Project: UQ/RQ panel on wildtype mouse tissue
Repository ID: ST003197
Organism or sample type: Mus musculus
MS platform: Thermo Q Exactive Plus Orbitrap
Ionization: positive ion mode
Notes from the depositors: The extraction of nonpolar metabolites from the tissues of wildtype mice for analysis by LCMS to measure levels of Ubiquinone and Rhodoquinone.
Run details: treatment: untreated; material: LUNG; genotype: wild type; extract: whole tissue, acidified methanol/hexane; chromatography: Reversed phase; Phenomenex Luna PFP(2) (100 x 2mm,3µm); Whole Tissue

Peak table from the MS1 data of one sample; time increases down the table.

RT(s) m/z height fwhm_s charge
670 818.590 1.7e4 1 -
670 754.544 1.4e4 5 -
671 874.471 1.5e4 18 -
671 816.554 1.3e4 1 -
671 811.608 1.8e4 11 -
671 857.519 1.8e4 3 -
671 837.551 1.8e4 1 -
672 789.497 2.2e4 2 -
672 779.546 2.0e4 3 -
672 800.559 1.5e4 5 -
673 818.605 1.9e4 2 -
673 773.532 1.9e4 4 -
673 811.602 1.5e4 1 -
673 789.518 1.9e4 5 -
673 859.536 1.7e4 3 -
673 724.261 1.4e4 1 -
674 836.550 3.6e4 5 -
674 902.577 1.5e4 2 -
675 888.575 2.0e4 17 -
675 859.529 1.6e4 1 -
675 837.535 1.7e4 2 -
676 840.434 1.5e4 13 -
676 837.549 1.8e4 2 -
676 859.536 1.6e4 2 -
677 850.474 1.6e4 8 -
677 859.523 1.6e4 3 1
677 818.589 1.8e4 2 -
677 779.544 1.7e4 8 -
677 779.566 1.8e4 3 -
678 762.489 2.8e4 3 -
678 836.527 3.1e4 3 -
678 818.605 1.9e4 4 -
678 837.542 2.2e4 1 -
679 763.477 1.6e4 2 -
679 762.468 3.3e4 2 -
680 888.578 1.9e4 1 -
680 902.588 1.6e4 1 -
681 804.459 2.6e4 2 -
681 826.470 1.3e4 9 -
681 762.467 2.9e4 1 -
681 779.566 1.6e4 1 -
681 789.518 2.2e4 5 -
682 836.551 3.4e4 6 -
682 811.615 1.6e4 1 -
682 789.646 2.4e4 2 -
683 888.579 1.8e4 2 -
684 846.444 1.4e4 19 -
685 836.529 3.4e4 2 -
685 755.538 1.4e4 9 -
685 724.261 1.5e4 2 -
686 840.437 1.6e4 10 -
686 814.408 1.5e4 1 -
686 789.625 2.1e4 4 -
687 789.647 1.9e4 1 -
688 828.462 1.4e4 2 -
688 724.263 1.7e4 1 -
